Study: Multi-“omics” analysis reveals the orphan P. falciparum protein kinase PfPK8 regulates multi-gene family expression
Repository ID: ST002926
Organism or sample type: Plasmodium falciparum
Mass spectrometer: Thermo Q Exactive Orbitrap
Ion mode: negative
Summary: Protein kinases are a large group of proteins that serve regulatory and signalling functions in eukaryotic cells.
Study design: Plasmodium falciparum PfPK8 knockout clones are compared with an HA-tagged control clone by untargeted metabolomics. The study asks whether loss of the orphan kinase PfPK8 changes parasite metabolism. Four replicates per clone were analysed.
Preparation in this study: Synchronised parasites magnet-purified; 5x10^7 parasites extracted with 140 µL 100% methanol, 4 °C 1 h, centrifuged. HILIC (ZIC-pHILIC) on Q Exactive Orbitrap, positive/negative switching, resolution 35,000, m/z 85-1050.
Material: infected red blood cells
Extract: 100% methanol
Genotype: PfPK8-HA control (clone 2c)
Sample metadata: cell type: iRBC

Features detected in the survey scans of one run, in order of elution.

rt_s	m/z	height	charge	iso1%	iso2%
1017	373.057	5.1e4	-	-	-
1018	483.203	1.4e5	-	-	-
1018	551.299	9.8e4	1	23	-
1018	519.053	9.3e4	-	-	-
1019	112.977	2.0e5	-	-	-
1019	112.997	1.3e5	-	-	-
1019	281.005	1.1e5	-	-	-
1019	98.956	1.1e5	-	-	-
1019	282.953	8.0e4	-	-	-
1019	476.954	6.4e4	-	-	-
1021	229.047	5.0e5	-	-	-
1021	550.300	3.5e5	-	-	-
1021	507.088	9.6e4	1	19	-
1021	469.186	8.4e4	1	25	-
1022	361.100	7.9e4	-	-	-
1023	345.024	4.9e5	1	10	5
1023	217.119	2.6e5	1	11	-
1023	112.978	1.7e5	-	-	-
1023	269.039	1.2e5	-	-	-
1023	164.072	5.6e4	-	-	-
1024	89.024	2.5e5	-	-	-
1024	112.992	1.9e5	-	-	-
1025	393.109	1.3e5	1	18	-
1025	98.967	7.4e4	-	-	-
1026	614.146	1.2e5	1	32	-
1027	731.098	3.2e5	1	33	18
1027	807.090	1.2e5	1	32	22
1027	304.079	9.1e4	-	-	-
1027	649.099	8.2e4	1	25	-
1027	747.070	7.9e4	1	34	14
1027	851.053	5.8e4	1	34	-
1028	94.980	2.6e5	-	-	-
1028	829.072	1.4e5	1	38	32
1028	655.108	5.4e4	-	-	-
1029	305.069	4.6e5	2	24	-
1029	633.127	3.8e5	1	27	16
1030	264.942	4.2e5	1	5	4
1030	334.958	5.9e4	-	-	-
1031	88.988	2.6e5	-	-	-
1031	753.079	7.2e4	-	-	-
1032	588.076	7.9e4	1	22	-
1033	404.044	6.9e4	-	-	-
1033	112.970	5.1e4	-	-	-
1034	554.124	5.6e4	1	21	-
1035	88.988	2.2e5	-	-	-
1038	275.018	9.9e4	-	-	-
1038	186.965	5.4e4	-	-	-
1038	541.325	5.3e4	1	45	-
1039	112.977	2.0e5	-	-	-
1040	100.986	2.0e5	-	-	-
1040	112.999	5.8e4	-	-	-
1040	475.125	5.4e4	1	34	-
1041	314.895	8.6e4	-	-	-
1043	173.009	5.1e5	1	9	-
1043	112.994	2.2e5	-	-	-
1043	129.019	1.5e5	1	4	-
1043	238.901	5.9e4	-	-	-
1044	216.919	3.3e5	-	-	-
1044	482.961	1.8e5	-	-	-
1046	98.956	3.5e5	-	-	-
1047	112.979	1.5e5	-	-	-
1050	290.968	2.0e5	-	-	-
1050	138.971	1.8e5	-	-	-
1050	97.959	7.7e4	-	-	-
1050	316.875	6.6e4	-	-	-
1051	118.942	5.0e5	-	-	-
1051	98.956	4.2e5	-	-	-
1051	232.884	3.8e5	-	-	-
1051	336.858	3.0e5	-	-	-
1051	196.932	2.5e5	-	-	-
1051	136.940	1.5e5	-	-	-
1051	292.894	1.4e5	-	-	-
1051	176.917	1.2e5	-	-	-
1051	412.843	1.2e5	-	-	-
1051	134.916	1.1e5	-	-	-
1051	98.964	6.7e4	-	-	-
1051	532.800	5.2e4	-	-	-
1052	218.905	2.2e5	-	-	-
1052	195.926	1.9e5	-	-	-
1052	388.935	1.5e5	-	-	-
1052	314.863	1.2e5	1	21	28
1052	352.833	1.0e5	-	-	-
1052	330.844	9.5e4	-	-	-
1052	330.851	9.3e4	-	-	-
1052	450.798	7.1e4	-	-	-
1052	406.015	6.0e4	-	-	-
1053	152.918	8.8e4	-	-	-
1053	428.819	5.7e4	-	-	-
1054	434.827	1.2e5	-	-	-
1054	216.898	1.1e5	-	-	-
1054	238.891	8.9e4	-	-	-
1054	174.938	8.0e4	-	-	-
1054	456.808	7.8e4	-	-	-
1055	308.047	9.2e4	-	-	-
1055	180.943	6.0e4	-	-	-
1055	234.880	5.5e4	-	-	-
1055	136.953	5.3e4	-	-	-
1056	154.966	1.0e5	-	-	-
1059	288.987	4.3e5	1	7	3
1059	345.214	1.7e5	-	-	-
1059	187.098	5.4e4	-	-	-
1061	191.001	1.6e5	-	-	-
1061	191.034	1.5e5	-	-	-
1061	310.968	1.3e5	-	-	-
1062	89.024	2.6e5	1	8	-
1062	119.050	6.9e4	-	-	-
1063	111.009	1.9e5	-	-	-
1063	213.002	1.3e5	-	-	-
1063	87.008	8.8e4	-	-	-
1063	212.989	7.1e4	1	15	-
1063	230.999	6.7e4	1	12	-
1063	452.029	5.2e4	-	-	-
1065	112.994	2.5e5	-	-	-
1065	112.977	2.4e5	-	-	-
1065	191.038	2.0e5	-	-	-
1065	190.997	1.0e5	-	-	-
1065	474.012	6.1e4	-	-	-
1066	89.024	2.5e5	-	-	-
1066	376.044	5.6e4	-	-	-
1066	232.893	5.2e4	-	-	-
1067	112.999	6.1e4	-	-	-
1068	702.040	1.3e5	1	22	-
1068	176.935	9.0e4	-	-	-
1068	238.901	6.7e4	-	-	-
1069	98.956	8.4e4	-	-	-
1070	724.023	7.5e4	1	27	-
1070	203.104	2.4e5	1	10	-
1070	626.052	7.7e4	1	26	-
1072	112.996	1.7e5	-	-	-
1072	317.147	7.3e4	-	-	-
1073	474.196	1.0e5	1	17	-
1073	314.896	5.7e4	-	-	-
1074	230.530	1.2e5	2	21	-
1074	402.047	7.7e4	-	-	-
1075	304.079	1.5e5	1	14	-
1075	216.929	1.2e5	-	-	-
1075	484.049	8.0e4	-	-	-
1075	582.020	5.6e4	-	-	-
1076	560.037	1.3e5	1	18	-
1078	277.141	7.9e4	-	-	-
1079	112.975	1.1e5	-	-	-
1082	260.125	7.2e4	-	-	-
1082	98.967	6.5e4	-	-	-
1083	112.977	2.1e5	-	-	-
1084	112.996	1.0e5	-	-	-
1084	520.056	9.9e4	1	26	-
1085	444.070	9.3e4	1	17	-
1087	542.041	6.6e4	-	-	-
1089	89.024	2.3e5	-	-	-
1090	100.986	2.5e5	-	-	-
1090	112.994	2.4e5	-	-	-
1090	112.979	1.4e5	-	-	-
1091	464.098	1.6e5	1	17	-
1091	118.951	1.1e5	-	-	-
1092	302.147	2.0e5	1	15	-
1092	404.131	6.8e4	-	-	-
1094	112.993	2.0e5	-	-	-
1094	274.141	1.8e5	1	13	-
1098	112.977	2.1e5	-	-	-
1098	304.061	7.2e4	-	-	-
1099	390.116	1.5e5	1	20	-
1100	440.934	5.2e4	-	-	-
1101	100.986	2.1e5	-	-	-
1101	342.961	1.1e5	-	-	-
1101	159.986	5.1e4	-	-	-
1102	418.952	1.1e5	-	-	-
1105	504.159	1.4e5	1	23	-
1105	376.100	9.7e4	-	-	-
1105	174.947	5.3e4	-	-	-
1109	100.986	2.5e5	-	-	-
1111	447.137	9.6e4	1	20	-
1113	112.977	2.2e5	-	-	-
1114	136.962	8.7e4	-	-	-
1114	98.967	7.0e4	-	-	-
1115	579.027	1.2e5	1	23	-
1117	89.024	2.3e5	-	-	-
1118	112.999	6.6e4	-	-	-
1120	100.986	2.7e5	-	-	-
1124	112.994	2.1e5	-	-	-
1124	112.979	1.4e5	-	-	-
1127	450.083	6.8e4	1	18	-
1128	112.997	9.0e4	-	-	-
1132	158.944	1.1e5	-	-	-
1134	640.379	1.2e5	-	-	-
1135	112.993	2.1e5	-	-	-
1135	94.980	1.7e5	-	-	-
1135	88.988	6.5e4	-	-	-
1137	98.967	6.3e4	-	-	-
1139	112.977	2.4e5	-	-	-
1140	94.980	2.0e5	-	-	-
1140	112.999	7.2e4	-	-	-
1142	89.024	2.4e5	1	5	-
1147	112.979	1.0e5	-	-	-
1150	224.916	6.0e4	-	-	-
1152	112.995	1.7e5	-	-	-
1152	140.978	6.6e4	-	-	-
1154	89.024	2.3e5	-	-	-
1155	98.967	5.9e4	-	-	-
1156	138.942	5.6e4	-	-	-
1157	112.997	1.2e5	-	-	-
